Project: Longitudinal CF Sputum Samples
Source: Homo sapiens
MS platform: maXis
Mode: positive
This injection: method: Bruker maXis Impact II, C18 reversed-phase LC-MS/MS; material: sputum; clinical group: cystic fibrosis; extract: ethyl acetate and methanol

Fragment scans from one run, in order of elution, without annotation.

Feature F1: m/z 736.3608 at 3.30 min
# peak_mz | I [%]
166.085 | 23.0
183.147 | 24.2
223.154 | 31.7
227.106 | 29.2
230.112 | 20.5
251.148 | 25.5
270.104 | 22.8
285.155 | 33.8
297.150 | 18.8
323.167 | 19.4
325.152 | 23.1
330.167 | 27.0
364.189 | 38.4
414.195 | 29.8
415.204 | 21.1
431.221 | 20.8
441.171 | 33.1
509.228 | 46.6
528.275 | 27.8
537.230 | 20.2
571.292 | 25.3
572.288 | 20.1
693.352 | 37.8
719.331 | 24.6
720.346 | 23.2
733.393 | 19.4
734.383 | 21.2
736.370 | 100.0

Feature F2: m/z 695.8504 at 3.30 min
# peak_mz | I [%]
201.124 | 9.0
215.142 | 8.9
229.150 | 7.4
244.094 | 52.6
329.176 | 8.1
352.201 | 15.0
357.177 | 40.6
383.221 | 7.9
438.231 | 8.0
472.262 | 8.6
497.233 | 12.9
514.262 | 14.8
567.274 | 9.6
574.315 | 9.2
596.302 | 12.0
597.311 | 10.8
613.328 | 18.6
614.330 | 8.4
674.346 | 25.1
674.846 | 16.6
675.346 | 8.1
684.367 | 10.8
685.370 | 7.5
687.330 | 11.8
693.313 | 10.4
693.365 | 11.7
694.339 | 7.9
695.850 | 100.0

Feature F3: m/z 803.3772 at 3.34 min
# peak_mz | I [%]
230.112 | 12.9
242.110 | 11.3
280.165 | 14.7
298.174 | 15.5
311.135 | 15.6
337.186 | 19.2
355.193 | 14.9
371.118 | 16.3
389.133 | 12.8
415.255 | 63.8
416.255 | 21.0
424.221 | 21.0
442.230 | 13.2
472.280 | 31.1
473.276 | 11.6
555.203 | 33.3
559.306 | 33.6
560.308 | 13.0
573.210 | 34.5
640.295 | 14.5
650.276 | 31.0
658.301 | 13.5
668.286 | 89.0
669.292 | 31.9
686.297 | 53.7
687.305 | 18.0
785.368 | 14.3
803.377 | 100.0

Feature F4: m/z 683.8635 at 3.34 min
# peak_mz | I [%]
132.100 | 3.6
157.095 | 3.5
229.155 | 6.6
230.112 | 7.8
233.150 | 5.1
277.120 | 3.0
313.192 | 2.9
342.230 | 4.1
362.183 | 3.1
378.163 | 3.1
466.195 | 4.1
467.258 | 4.3
470.296 | 6.8
472.242 | 3.6
482.297 | 2.9
483.219 | 7.0
505.200 | 3.2
565.348 | 3.1
577.315 | 3.1
618.324 | 3.5
652.366 | 3.5
674.378 | 10.8
675.366 | 4.7
681.315 | 4.0
681.391 | 3.3
681.856 | 2.9
682.323 | 10.1
683.862 | 100.0

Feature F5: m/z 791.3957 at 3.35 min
# peak_mz | I [%]
173.092 | 8.2
201.122 | 5.1
215.139 | 4.0
229.156 | 11.9
230.111 | 5.9
233.094 | 7.7
251.103 | 6.3
268.132 | 4.7
286.175 | 25.6
315.169 | 4.2
338.135 | 4.7
357.174 | 4.3
357.212 | 15.6
358.211 | 7.5
399.221 | 4.3
415.244 | 4.4
435.189 | 100.0
436.190 | 15.0
437.192 | 10.1
506.226 | 18.5
507.234 | 9.0
541.289 | 7.9
642.350 | 6.5
772.389 | 4.3
775.384 | 4.6
791.391 | 35.0

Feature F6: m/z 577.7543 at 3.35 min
# peak_mz | I [%]
86.094 | 33.5
102.053 | 32.3
120.079 | 55.9
136.075 | 55.0
166.085 | 100.0
173.093 | 26.2
185.164 | 70.7
187.070 | 75.0
187.143 | 30.2
201.121 | 31.2
213.157 | 47.5
215.138 | 73.1
217.081 | 37.0
226.122 | 45.1
229.154 | 46.8
231.114 | 45.1
243.138 | 40.5
244.162 | 28.9
268.164 | 27.0
276.133 | 28.6
277.116 | 47.9
279.131 | 30.1
343.169 | 26.7
367.124 | 29.6
413.127 | 51.4
414.203 | 27.3
414.237 | 34.7
446.208 | 28.4

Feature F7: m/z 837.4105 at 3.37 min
# peak_mz | I [%]
187.144 | 4.8
215.138 | 8.0
301.118 | 7.9
323.169 | 9.1
357.177 | 7.3
369.175 | 5.0
424.152 | 6.3
441.170 | 9.3
442.166 | 4.6
458.196 | 4.8
497.232 | 5.4
498.208 | 5.3
503.286 | 4.9
515.245 | 13.1
558.256 | 4.5
606.250 | 6.3
614.355 | 4.7
623.279 | 8.2
637.299 | 6.3
638.278 | 4.8
655.303 | 7.4
672.331 | 13.9
794.402 | 16.8
795.402 | 10.7
802.375 | 5.1
820.387 | 19.8
821.404 | 8.1
837.410 | 100.0

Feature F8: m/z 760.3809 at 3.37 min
# peak_mz | I [%]
86.095 | 30.6
172.106 | 26.4
201.127 | 43.5
229.117 | 99.4
229.152 | 25.1
230.121 | 16.5
243.140 | 17.0
247.127 | 37.9
286.154 | 30.7
300.153 | 58.9
313.112 | 18.0
330.143 | 15.8
357.171 | 46.8
384.151 | 41.0
387.186 | 21.5
401.177 | 22.0
444.207 | 16.2
461.235 | 15.4
469.242 | 19.3
497.232 | 35.3
498.237 | 21.9
514.266 | 25.9
515.241 | 30.4
532.269 | 15.6
612.257 | 33.7
629.288 | 19.0
743.366 | 30.8
760.380 | 100.0

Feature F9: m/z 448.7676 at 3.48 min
# peak_mz | I [%]
86.097 | 13.3
120.081 | 20.6
129.100 | 10.2
136.076 | 12.6
143.118 | 11.1
159.090 | 10.9
166.088 | 9.2
173.127 | 22.2
187.110 | 8.2
187.145 | 7.3
201.124 | 10.2
203.066 | 11.2
203.118 | 11.5
215.139 | 17.1
229.116 | 9.5
243.131 | 11.0
263.101 | 9.7
263.141 | 12.3
281.147 | 8.0
298.146 | 7.7
302.174 | 10.5
316.152 | 9.4
327.703 | 8.9
328.208 | 7.4
392.224 | 50.7
392.729 | 23.1
417.245 | 8.4
448.767 | 100.0

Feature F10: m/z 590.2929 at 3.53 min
# peak_mz | I [%]
136.075 | 85.7
182.079 | 79.9
187.071 | 29.4
201.123 | 33.6
211.144 | 30.8
215.138 | 47.4
217.080 | 48.1
229.121 | 22.2
229.154 | 73.4
239.102 | 100.0
240.109 | 35.7
243.132 | 42.4
263.138 | 25.9
293.115 | 29.3
340.158 | 28.2
344.177 | 37.3
346.122 | 42.8
357.177 | 57.7
368.152 | 22.7
392.220 | 40.2
421.217 | 31.2
439.231 | 50.8
456.248 | 28.6
458.224 | 22.3
459.203 | 44.5
587.330 | 21.7
588.328 | 31.2
590.289 | 46.8

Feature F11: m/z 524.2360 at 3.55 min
# peak_mz | I [%]
86.095 | 20.3
120.079 | 24.9
127.085 | 14.6
129.103 | 16.4
132.102 | 30.5
136.074 | 21.9
143.117 | 41.0
166.083 | 14.0
171.112 | 15.5
175.090 | 21.0
197.128 | 19.9
201.122 | 23.4
203.085 | 31.3
204.084 | 11.7
229.116 | 29.5
229.155 | 38.7
243.137 | 23.3
244.092 | 15.0
245.082 | 19.0
260.104 | 100.0
261.109 | 14.3
263.142 | 21.1
265.120 | 11.5
273.132 | 13.5
279.173 | 16.3
320.162 | 14.0
345.194 | 46.2
373.184 | 30.7

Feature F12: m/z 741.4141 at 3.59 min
# peak_mz | I [%]
171.115 | 4.7
186.086 | 5.2
187.109 | 5.1
201.121 | 4.8
228.143 | 4.1
229.155 | 8.2
243.137 | 4.3
263.136 | 9.1
287.138 | 5.0
301.113 | 4.5
326.172 | 5.3
398.166 | 17.1
399.220 | 4.8
400.219 | 9.8
466.237 | 5.4
483.253 | 5.3
497.242 | 5.7
511.248 | 16.6
582.327 | 9.6
593.292 | 4.1
610.314 | 20.1
628.328 | 8.5
629.333 | 4.6
737.413 | 5.8
738.397 | 5.0
739.415 | 6.2
739.500 | 4.5
741.413 | 100.0

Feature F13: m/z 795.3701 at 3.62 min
# peak_mz | I [%]
187.107 | 21.8
215.104 | 24.8
216.103 | 17.5
226.152 | 21.1
229.155 | 20.5
247.074 | 16.9
269.153 | 17.2
277.119 | 20.8
300.142 | 30.4
311.127 | 23.3
384.189 | 19.7
385.187 | 24.8
419.157 | 42.5
425.228 | 17.8
444.196 | 16.9
454.224 | 17.4
471.248 | 30.0
490.233 | 32.3
497.217 | 22.9
515.224 | 21.1
518.233 | 26.8
580.281 | 100.0
581.285 | 41.5
617.297 | 52.6
678.290 | 32.6
679.289 | 18.4
793.394 | 24.9
795.369 | 47.8

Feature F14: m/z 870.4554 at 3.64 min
# peak_mz | I [%]
229.153 | 9.6
243.132 | 5.2
285.152 | 4.5
287.133 | 4.9
380.153 | 5.2
398.165 | 33.6
399.163 | 5.3
469.230 | 4.3
497.233 | 25.2
498.232 | 7.1
511.244 | 6.3
610.315 | 5.0
611.296 | 7.1
622.283 | 15.2
623.286 | 5.0
628.328 | 100.0
629.329 | 34.8
630.346 | 7.7
640.292 | 23.0
641.298 | 6.3
721.348 | 12.3
722.350 | 6.4
739.360 | 42.1
740.365 | 13.3
852.449 | 8.0
870.455 | 81.2

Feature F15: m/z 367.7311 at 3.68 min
# peak_mz | I [%]
86.097 | 25.1
102.053 | 10.8
110.068 | 37.2
112.090 | 11.0
120.080 | 25.8
130.062 | 14.3
147.113 | 14.0
155.082 | 26.5
157.112 | 9.9
157.132 | 31.8
166.059 | 31.0
173.133 | 10.7
187.071 | 10.7
207.123 | 25.7
209.103 | 25.2
218.152 | 11.4
225.174 | 14.9
235.119 | 100.0
236.118 | 20.8
242.198 | 20.3
269.207 | 16.0
270.192 | 21.5
284.123 | 18.2
306.158 | 21.1
307.161 | 18.0
322.189 | 13.4
355.279 | 49.0
356.280 | 11.0

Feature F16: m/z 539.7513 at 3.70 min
# peak_mz | I [%]
84.043 | 13.4
110.071 | 12.7
120.080 | 17.6
129.101 | 31.3
136.074 | 33.9
169.095 | 15.9
183.148 | 17.8
187.108 | 13.2
188.070 | 100.0
189.074 | 19.5
197.131 | 12.7
201.122 | 20.7
205.098 | 64.0
215.137 | 35.8
226.119 | 12.7
229.154 | 19.7
235.119 | 27.4
243.133 | 53.0
249.123 | 12.9
263.138 | 23.9
267.135 | 15.7
295.166 | 52.8
298.142 | 47.5
345.163 | 24.8
381.169 | 20.6
406.197 | 21.4
411.225 | 32.0
415.234 | 17.7

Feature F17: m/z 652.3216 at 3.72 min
# peak_mz | I [%]
145.059 | 28.5
215.139 | 37.8
217.083 | 39.3
228.136 | 23.9
229.153 | 24.4
263.136 | 37.7
267.115 | 26.8
285.118 | 24.8
303.125 | 24.3
330.167 | 76.3
368.156 | 29.2
386.167 | 23.5
389.237 | 24.2
428.250 | 36.5
470.219 | 28.2
487.248 | 63.3
563.781 | 24.3
609.329 | 26.4
629.331 | 97.9
629.831 | 60.9
630.335 | 29.7
635.300 | 40.7
640.306 | 24.1
646.313 | 31.0
646.647 | 46.8
646.981 | 29.2
649.339 | 24.7
652.325 | 100.0

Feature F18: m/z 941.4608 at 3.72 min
# peak_mz | I [%]
183.149 | 7.0
201.124 | 6.2
211.143 | 9.9
293.112 | 7.2
298.174 | 7.3
374.206 | 13.9
411.257 | 7.2
503.249 | 19.3
531.211 | 11.8
556.313 | 5.4
560.265 | 5.0
574.324 | 12.6
685.356 | 5.1
703.361 | 15.1
704.369 | 6.6
741.343 | 100.0
742.345 | 39.9
743.353 | 9.9
760.387 | 5.3
941.458 | 76.4

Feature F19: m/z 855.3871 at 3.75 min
# peak_mz | I [%]
183.149 | 10.8
215.133 | 12.3
239.102 | 17.3
350.132 | 22.3
368.145 | 20.2
371.233 | 11.3
376.219 | 13.0
389.176 | 12.6
503.246 | 14.4
519.252 | 10.8
532.217 | 11.4
571.323 | 12.2
630.414 | 11.7
736.324 | 19.6
736.864 | 17.8
737.331 | 12.9
741.348 | 51.9
742.321 | 14.8
742.365 | 14.8
743.359 | 16.5
764.846 | 13.3
765.350 | 20.0
851.446 | 13.0
851.959 | 13.6
852.400 | 22.6
852.458 | 18.7
853.462 | 36.6
855.391 | 100.0

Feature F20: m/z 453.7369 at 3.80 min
# peak_mz | I [%]
86.095 | 45.6
120.081 | 74.3
129.104 | 39.2
132.101 | 40.7
136.073 | 31.3
173.127 | 61.6
184.071 | 58.4
185.057 | 54.2
201.123 | 29.1
202.083 | 51.8
211.141 | 30.6
212.101 | 29.1
226.115 | 21.3
229.112 | 29.1
229.152 | 94.3
230.077 | 100.0
235.108 | 29.5
243.172 | 23.5
263.098 | 26.6
281.110 | 35.2
288.201 | 22.4
297.158 | 21.4
304.162 | 26.9
325.186 | 20.5
343.155 | 45.6
386.169 | 22.8
417.242 | 55.7
451.231 | 69.2

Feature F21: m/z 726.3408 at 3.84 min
# peak_mz | I [%]
129.102 | 13.7
159.086 | 7.2
185.159 | 8.0
213.161 | 14.8
215.138 | 7.2
229.155 | 26.8
230.157 | 7.1
240.134 | 7.2
243.135 | 12.0
244.132 | 6.7
247.109 | 6.4
316.119 | 14.0
357.160 | 8.6
367.165 | 5.5
429.196 | 12.1
471.194 | 8.2
500.269 | 5.4
542.230 | 23.7
543.240 | 14.3
558.236 | 18.2
630.845 | 6.2
698.294 | 5.9
705.299 | 5.7
723.333 | 12.2
723.365 | 17.6
723.873 | 5.5
724.355 | 14.0
726.339 | 100.0

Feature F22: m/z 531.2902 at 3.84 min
# peak_mz | I [%]
104.054 | 7.7
120.082 | 14.9
130.064 | 12.1
159.088 | 11.0
171.079 | 9.4
173.124 | 8.8
187.146 | 21.8
189.085 | 9.4
201.124 | 15.1
205.098 | 7.7
215.140 | 100.0
216.139 | 13.2
217.081 | 23.8
217.131 | 9.0
229.115 | 12.7
229.152 | 19.3
242.147 | 8.1
251.105 | 7.7
272.174 | 7.5
286.142 | 14.1
300.163 | 16.4
312.150 | 7.5
313.160 | 15.8
314.159 | 12.3
318.178 | 8.7
362.202 | 11.5
473.237 | 7.5
531.283 | 7.8

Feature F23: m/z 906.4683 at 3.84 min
# peak_mz | I [%]
187.106 | 2.5
229.123 | 3.0
263.136 | 3.0
302.112 | 3.1
376.191 | 2.6
407.195 | 3.0
411.176 | 2.8
429.209 | 3.1
455.225 | 2.6
471.268 | 3.5
473.237 | 2.5
537.205 | 2.5
582.247 | 2.9
610.290 | 2.6
619.270 | 4.4
677.393 | 3.6
678.385 | 2.7
703.365 | 3.4
776.380 | 2.9
861.139 | 3.8
861.448 | 2.5
861.660 | 3.7
861.891 | 3.4
902.516 | 7.8
903.413 | 4.3
903.496 | 7.4
904.498 | 4.1
906.468 | 100.0

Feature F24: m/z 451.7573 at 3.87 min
# peak_mz | I [%]
86.095 | 7.0
115.087 | 6.2
120.080 | 10.9
129.102 | 5.7
173.127 | 100.0
174.133 | 9.1
184.072 | 13.3
185.056 | 7.5
201.120 | 14.4
202.081 | 10.6
213.050 | 5.2
229.155 | 9.0
230.078 | 25.8
237.132 | 13.7
254.161 | 24.3
263.101 | 5.2
281.113 | 5.8
288.209 | 5.1
302.170 | 13.5
343.162 | 8.9
351.699 | 24.7
352.199 | 13.7
373.237 | 6.1
384.203 | 6.1
401.228 | 16.6
417.243 | 14.2
418.244 | 6.6
449.241 | 8.1

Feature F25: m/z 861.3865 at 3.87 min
# peak_mz | I [%]
187.105 | 1.5
203.143 | 1.4
336.135 | 1.4
473.241 | 1.9
485.260 | 2.3
507.255 | 1.4
528.299 | 1.3
553.343 | 1.6
575.230 | 1.9
630.786 | 2.8
631.290 | 2.6
631.791 | 1.8
644.347 | 1.9
703.980 | 1.9
704.720 | 1.3
734.416 | 1.4
796.365 | 1.4
812.293 | 1.4
826.472 | 1.4
856.893 | 1.3
857.410 | 2.3
858.382 | 1.9
858.959 | 1.9
859.107 | 2.1
859.375 | 3.2
859.435 | 3.0
859.484 | 3.3
861.387 | 100.0

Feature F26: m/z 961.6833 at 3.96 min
# peak_mz | I [%]
215.139 | 16.2
341.181 | 8.0
473.239 | 18.8
487.306 | 12.8
562.326 | 6.3
743.911 | 5.9
819.799 | 5.8
834.372 | 5.7
843.123 | 48.4
843.378 | 89.9
843.619 | 100.0
843.871 | 66.7
844.130 | 78.4
844.372 | 46.3
844.622 | 21.0
844.868 | 6.8
845.123 | 6.8
860.890 | 5.4
861.129 | 9.4
871.890 | 12.2
872.134 | 9.0
872.387 | 23.0
872.639 | 11.4
872.874 | 9.0
873.136 | 15.8
958.466 | 4.7
959.442 | 7.1
961.680 | 8.5

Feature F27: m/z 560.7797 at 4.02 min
# peak_mz | I [%]
132.101 | 19.6
136.078 | 16.4
159.094 | 17.4
166.084 | 15.6
201.124 | 24.4
213.087 | 16.4
215.141 | 22.1
217.129 | 18.3
223.106 | 73.7
229.151 | 16.7
231.169 | 15.4
245.130 | 14.3
251.103 | 58.9
252.103 | 14.4
269.124 | 13.7
299.170 | 24.3
314.149 | 19.5
316.152 | 20.0
332.159 | 32.1
380.145 | 100.0
381.169 | 15.9
398.165 | 73.5
399.173 | 13.6
415.258 | 24.2
427.232 | 21.6
445.239 | 19.1
493.226 | 21.3
497.238 | 23.0

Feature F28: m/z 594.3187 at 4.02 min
# peak_mz | I [%]
86.097 | 15.8
120.078 | 9.1
129.101 | 9.3
136.077 | 11.4
147.112 | 15.1
185.119 | 7.4
197.129 | 6.9
201.122 | 11.9
205.099 | 11.3
215.136 | 12.4
226.121 | 8.2
229.154 | 26.4
233.167 | 7.5
263.136 | 7.5
278.155 | 9.8
284.194 | 14.7
316.148 | 13.7
471.782 | 7.4
473.242 | 6.9
502.300 | 6.9
545.333 | 8.2
571.264 | 8.0
585.665 | 7.6
588.969 | 6.8
590.675 | 11.4
591.000 | 15.3
591.323 | 9.6
594.319 | 100.0

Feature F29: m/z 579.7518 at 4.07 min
# peak_mz | I [%]
86.101 | 10.1
129.101 | 20.5
132.103 | 19.3
159.090 | 17.7
166.084 | 9.0
201.132 | 13.5
203.138 | 13.6
211.145 | 8.6
219.145 | 8.6
223.107 | 12.1
229.156 | 12.3
235.106 | 9.5
263.136 | 23.9
277.116 | 9.1
300.158 | 17.1
352.163 | 9.4
373.170 | 9.2
424.182 | 10.3
451.175 | 10.8
514.196 | 9.8
523.216 | 19.7
523.702 | 11.8
524.198 | 13.5
576.359 | 25.3
576.861 | 11.7
577.323 | 9.1
577.346 | 10.2
579.749 | 100.0

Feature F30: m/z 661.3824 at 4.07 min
# peak_mz | I [%]
101.070 | 24.7
120.082 | 11.5
143.115 | 11.6
157.094 | 6.0
167.082 | 12.7
171.114 | 23.2
173.127 | 6.7
185.092 | 17.2
188.139 | 5.7
201.123 | 10.2
215.139 | 61.1
216.143 | 13.2
219.147 | 7.2
231.109 | 6.4
247.142 | 7.0
248.141 | 10.0
271.177 | 7.0
280.166 | 15.9
298.177 | 9.4
299.170 | 100.0
300.173 | 19.3
362.203 | 17.0
363.210 | 8.4
415.255 | 51.5
416.258 | 14.9
417.215 | 5.5
418.244 | 8.5
446.237 | 16.9

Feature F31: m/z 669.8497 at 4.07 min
# peak_mz | I [%]
120.079 | 71.8
129.102 | 15.3
166.083 | 35.1
215.137 | 26.1
229.157 | 32.1
263.136 | 100.0
295.179 | 21.4
313.153 | 30.0
314.156 | 23.1
323.168 | 26.3
328.195 | 15.7
329.142 | 40.0
355.269 | 14.4
392.141 | 14.2
414.228 | 13.5
425.220 | 14.8
457.268 | 24.8
539.252 | 16.9
555.311 | 14.9
585.305 | 12.5
587.297 | 13.9
587.344 | 13.6
587.812 | 23.1
623.326 | 15.6
666.875 | 13.0
667.341 | 31.5
667.844 | 37.3
669.846 | 33.6

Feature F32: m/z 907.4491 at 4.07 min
# peak_mz | I [%]
215.137 | 8.9
230.077 | 24.7
272.160 | 12.3
289.187 | 18.8
343.161 | 46.3
391.196 | 8.9
400.225 | 7.8
401.197 | 7.6
418.227 | 14.1
434.199 | 18.5
490.229 | 30.8
491.231 | 12.2
548.275 | 11.7
565.298 | 23.7
566.300 | 8.8
602.237 | 10.0
619.271 | 31.2
620.274 | 13.4
678.381 | 6.9
733.352 | 8.4
759.319 | 11.2
760.331 | 7.1
776.354 | 21.3
864.450 | 12.5
890.426 | 19.7
891.428 | 12.0
904.486 | 7.2
907.450 | 100.0

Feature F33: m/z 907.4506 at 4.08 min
# peak_mz | I [%]
230.076 | 21.4
272.159 | 12.5
277.118 | 15.8
289.186 | 12.8
343.160 | 77.8
383.188 | 6.8
418.229 | 14.9
419.228 | 8.0
434.203 | 6.4
490.224 | 32.4
491.234 | 9.2
548.271 | 20.6
549.266 | 7.4
565.297 | 24.7
566.297 | 6.6
591.276 | 9.6
602.241 | 8.0
619.272 | 53.3
620.274 | 14.5
733.345 | 10.3
759.330 | 29.0
776.361 | 23.2
777.372 | 6.6
864.451 | 22.8
865.449 | 7.0
890.417 | 34.0
891.426 | 14.0
907.449 | 100.0

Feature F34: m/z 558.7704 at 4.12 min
# peak_mz | I [%]
86.096 | 11.8
120.083 | 16.6
129.100 | 15.5
132.102 | 15.6
143.114 | 7.9
157.131 | 8.8
159.092 | 7.5
173.125 | 10.4
185.126 | 17.3
185.164 | 10.6
201.122 | 26.5
215.138 | 13.8
223.105 | 16.2
229.153 | 18.2
243.134 | 22.1
243.175 | 9.5
245.182 | 8.8
251.106 | 11.7
263.139 | 15.9
302.143 | 7.9
314.170 | 37.8
316.151 | 23.5
318.189 | 9.9
344.142 | 8.0
473.719 | 8.6
509.237 | 9.8
509.732 | 12.0
558.771 | 100.0

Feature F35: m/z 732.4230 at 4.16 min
# peak_mz | I [%]
120.081 | 13.0
167.080 | 11.4
185.093 | 14.2
201.122 | 12.4
215.140 | 11.9
229.123 | 14.3
231.170 | 12.2
263.145 | 9.9
270.178 | 10.1
280.163 | 23.3
298.175 | 32.7
318.183 | 20.2
372.188 | 11.6
377.123 | 10.0
397.242 | 9.7
415.253 | 100.0
416.255 | 21.9
427.239 | 12.3
489.192 | 9.7
489.279 | 10.8
517.272 | 10.0
518.278 | 12.3
562.324 | 30.8
563.328 | 10.5
587.353 | 9.7
597.339 | 20.6
598.336 | 10.4
615.342 | 12.1

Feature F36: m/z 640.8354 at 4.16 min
# peak_mz | I [%]
120.082 | 6.5
129.100 | 7.7
132.100 | 9.5
136.075 | 10.0
188.072 | 6.5
211.143 | 6.8
215.136 | 16.1
229.153 | 25.5
230.159 | 6.3
235.111 | 6.1
242.150 | 5.9
243.131 | 7.4
245.133 | 7.9
263.138 | 100.0
264.145 | 14.2
293.176 | 5.9
300.152 | 10.0
323.181 | 7.5
342.200 | 5.8
466.735 | 6.1
494.317 | 6.0
510.276 | 6.4
512.312 | 8.8
519.228 | 6.2
585.300 | 7.5
586.304 | 8.7
625.321 | 9.8
638.329 | 12.4

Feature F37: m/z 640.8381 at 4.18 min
# peak_mz | I [%]
86.095 | 12.5
129.102 | 13.0
159.090 | 30.9
173.133 | 16.2
211.144 | 10.7
217.085 | 13.9
229.154 | 56.4
230.155 | 18.8
247.147 | 11.2
263.137 | 100.0
264.143 | 30.7
267.133 | 10.4
284.131 | 9.9
298.178 | 15.3
300.184 | 15.0
324.176 | 10.9
339.211 | 10.0
377.218 | 10.1
392.182 | 11.7
395.261 | 10.4
399.212 | 11.3
413.230 | 11.9
436.256 | 10.9
521.268 | 12.0
585.307 | 32.3
637.329 | 11.5
637.866 | 10.3
638.362 | 21.4

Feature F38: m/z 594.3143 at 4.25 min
# peak_mz | I [%]
86.095 | 16.9
110.071 | 19.2
120.083 | 20.5
129.099 | 24.1
143.120 | 15.4
159.089 | 16.9
172.073 | 14.7
173.128 | 24.6
201.123 | 47.9
213.158 | 23.2
226.121 | 14.9
229.123 | 21.1
229.153 | 56.9
243.133 | 27.7
261.158 | 18.6
263.144 | 21.9
279.169 | 35.2
303.143 | 19.2
314.170 | 26.8
316.147 | 100.0
317.155 | 21.4
320.122 | 39.3
328.212 | 16.8
401.233 | 17.0
429.238 | 15.7
510.206 | 19.2
510.241 | 17.6
594.315 | 43.7

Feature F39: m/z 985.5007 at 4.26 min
# peak_mz | I [%]
415.196 | 24.4
416.206 | 4.9
440.211 | 4.9
458.227 | 100.0
459.230 | 14.4
460.225 | 7.8
528.280 | 9.9
571.312 | 6.8
922.043 | 4.0
983.555 | 6.1
985.494 | 78.6

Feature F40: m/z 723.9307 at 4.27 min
# peak_mz | I [%]
86.099 | 11.9
129.102 | 12.2
187.141 | 11.1
203.102 | 9.9
212.098 | 11.9
229.113 | 12.4
229.155 | 68.9
230.157 | 11.3
243.129 | 9.5
263.132 | 10.3
316.149 | 100.0
317.186 | 10.2
401.230 | 19.0
402.248 | 13.2
425.770 | 35.5
427.246 | 12.4
429.234 | 73.6
430.236 | 22.9
509.815 | 64.1
510.814 | 15.5
539.257 | 10.0
621.593 | 9.4
646.362 | 13.9
651.699 | 11.9
694.901 | 12.2
721.424 | 17.2
722.335 | 12.0
723.936 | 41.8

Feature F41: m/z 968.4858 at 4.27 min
# peak_mz | I [%]
187.104 | 6.2
246.191 | 5.5
384.216 | 6.2
650.351 | 6.7
667.254 | 7.1
722.343 | 6.5
742.428 | 7.7
743.437 | 6.9
823.693 | 5.4
838.922 | 8.6
854.515 | 14.3
855.502 | 6.1
856.429 | 5.4
861.133 | 5.6
861.369 | 6.5
867.377 | 5.5
902.434 | 6.5
903.437 | 7.3
945.893 | 6.0
955.639 | 5.9
960.435 | 7.1
960.497 | 7.5
964.201 | 7.1
964.529 | 10.3
965.500 | 10.3
966.154 | 7.5
966.496 | 9.4
968.480 | 100.0

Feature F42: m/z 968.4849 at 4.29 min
# peak_mz | I [%]
216.095 | 8.0
228.112 | 7.6
245.186 | 9.8
261.144 | 9.4
263.133 | 7.7
440.251 | 8.0
663.387 | 7.7
730.400 | 9.2
752.419 | 19.6
835.962 | 8.6
844.993 | 11.8
854.501 | 8.7
855.416 | 9.3
861.111 | 17.0
862.385 | 8.0
902.425 | 12.4
905.909 | 9.8
922.022 | 10.4
964.485 | 16.2
964.733 | 7.7
965.020 | 8.0
965.211 | 11.6
965.488 | 9.5
965.542 | 16.1
965.779 | 8.5
966.511 | 8.8
966.983 | 15.5
968.487 | 100.0

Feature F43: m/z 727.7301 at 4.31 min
# peak_mz | I [%]
86.097 | 5.5
187.143 | 100.0
188.145 | 15.4
215.139 | 61.2
216.142 | 5.8
230.084 | 4.2
233.167 | 4.3
286.138 | 5.2
330.164 | 16.6
331.165 | 4.2
349.148 | 5.5
377.147 | 7.1
426.190 | 5.9
436.772 | 5.9
460.188 | 4.0
520.269 | 4.1
574.278 | 4.8
591.278 | 6.5
616.845 | 4.4
653.282 | 7.0
657.884 | 7.4
686.349 | 5.0
694.064 | 4.1
704.359 | 4.2
721.385 | 6.6
721.717 | 6.2
727.734 | 46.5

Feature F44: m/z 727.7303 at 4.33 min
# peak_mz | I [%]
159.097 | 4.5
187.144 | 100.0
188.148 | 13.7
189.120 | 5.0
200.144 | 7.3
215.141 | 35.1
216.139 | 10.9
229.118 | 4.3
229.157 | 4.3
265.119 | 4.3
301.165 | 5.0
330.164 | 8.0
344.178 | 4.2
377.147 | 4.4
378.144 | 5.4
485.269 | 4.4
548.335 | 5.6
591.289 | 4.3
619.297 | 4.9
657.387 | 7.5
663.095 | 4.8
664.853 | 4.3
697.017 | 4.6
702.395 | 4.2
724.348 | 5.2
724.477 | 4.5
725.362 | 4.4
727.728 | 38.4

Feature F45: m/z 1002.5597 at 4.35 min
# peak_mz | I [%]
159.088 | 7.4
373.189 | 14.7
374.208 | 7.0
428.247 | 9.3
486.275 | 16.3
517.294 | 14.2
518.295 | 6.0
543.286 | 8.8
596.323 | 5.3
600.315 | 15.1
630.380 | 6.8
669.341 | 9.8
670.337 | 6.4
687.341 | 17.6
688.348 | 6.4
764.406 | 9.1
772.438 | 5.5
782.423 | 38.0
783.426 | 17.2
784.425 | 7.8
800.429 | 27.7
801.433 | 10.4
816.461 | 8.3
895.502 | 7.7
896.499 | 5.2
913.510 | 28.8
914.515 | 11.4
1002.560 | 100.0

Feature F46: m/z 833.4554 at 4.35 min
# peak_mz | I [%]
215.138 | 34.9
229.166 | 9.5
350.173 | 6.5
475.246 | 5.2
486.253 | 10.3
558.304 | 11.2
558.801 | 6.5
584.818 | 13.8
585.317 | 10.0
585.824 | 13.6
614.357 | 6.7
656.351 | 5.8
665.364 | 42.2
665.868 | 10.9
666.364 | 6.2
669.378 | 7.7
690.033 | 5.9
695.671 | 6.8
721.351 | 6.5
758.694 | 5.4
771.452 | 5.8
783.917 | 7.2
800.420 | 6.7
828.469 | 5.9
829.410 | 8.8
831.433 | 89.5
831.931 | 100.0
833.455 | 19.9

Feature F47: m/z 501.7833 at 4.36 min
# peak_mz | I [%]
86.096 | 45.1
120.079 | 13.9
129.100 | 12.3
132.081 | 11.9
159.092 | 100.0
187.107 | 25.6
187.149 | 13.1
188.109 | 13.5
199.179 | 30.5
201.119 | 13.7
203.138 | 52.5
227.176 | 19.3
243.131 | 13.6
257.151 | 16.5
263.141 | 15.1
272.175 | 20.0
287.165 | 18.7
296.187 | 14.3
297.154 | 23.0
301.132 | 17.2
315.162 | 18.4
355.175 | 12.4
369.215 | 15.6
373.192 | 63.2
400.250 | 23.2
428.251 | 19.2
456.232 | 12.9
486.273 | 27.4

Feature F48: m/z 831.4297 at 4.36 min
# peak_mz | I [%]
215.145 | 19.7
229.158 | 24.4
336.156 | 8.6
471.212 | 8.0
486.251 | 11.9
487.263 | 11.1
552.338 | 9.2
559.211 | 11.0
562.330 | 10.0
584.820 | 29.6
585.320 | 12.9
600.301 | 10.0
614.347 | 10.8
614.849 | 12.3
615.348 | 8.5
635.348 | 12.5
665.369 | 18.9
686.301 | 12.4
709.366 | 8.2
719.041 | 8.0
770.422 | 9.9
770.953 | 8.5
797.664 | 8.0
801.435 | 10.2
828.440 | 13.8
828.915 | 8.0
829.383 | 13.3
831.428 | 100.0

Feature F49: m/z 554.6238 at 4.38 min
# peak_mz | I [%]
86.098 | 8.6
120.081 | 24.1
132.098 | 8.2
157.128 | 8.8
159.094 | 10.0
165.102 | 20.3
184.069 | 14.7
201.118 | 8.4
202.085 | 14.3
213.049 | 10.5
229.151 | 15.8
230.076 | 100.0
248.139 | 18.1
263.137 | 12.1
276.133 | 50.2
277.151 | 8.9
279.169 | 11.7
281.110 | 11.2
288.129 | 8.1
298.143 | 10.5
343.165 | 28.9
389.220 | 16.3
500.272 | 8.1
517.314 | 16.1
518.311 | 13.1
522.295 | 9.4
522.805 | 13.8
554.623 | 13.0

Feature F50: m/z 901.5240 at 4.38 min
# peak_mz | I [%]
215.136 | 15.0
243.132 | 11.7
263.136 | 8.2
342.196 | 16.5
356.216 | 9.2
387.226 | 14.7
388.222 | 8.4
415.217 | 66.9
416.215 | 13.2
427.249 | 11.9
469.302 | 12.0
487.304 | 13.4
500.309 | 21.5
510.296 | 18.6
528.303 | 83.9
529.307 | 34.3
623.373 | 19.1
629.340 | 8.6
639.343 | 9.0
641.388 | 32.8
642.387 | 21.8
657.307 | 8.2
657.346 | 13.2
752.401 | 9.2
770.431 | 35.1
771.437 | 14.8
883.509 | 17.4
901.522 | 100.0

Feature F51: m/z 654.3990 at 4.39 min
# peak_mz | I [%]
120.079 | 15.3
132.086 | 11.0
159.091 | 22.8
166.088 | 22.7
229.117 | 62.8
230.115 | 11.0
235.106 | 17.3
245.182 | 13.7
267.157 | 13.3
318.142 | 10.8
342.204 | 100.0
344.144 | 26.4
345.162 | 10.3
413.233 | 22.5
427.286 | 10.5
434.262 | 13.6
440.287 | 15.2
441.266 | 34.0
444.275 | 10.4
491.214 | 11.3
521.230 | 11.0
529.260 | 13.5
539.263 | 17.5
548.789 | 17.1
567.237 | 10.3
590.463 | 11.0
650.827 | 10.8
652.367 | 18.4
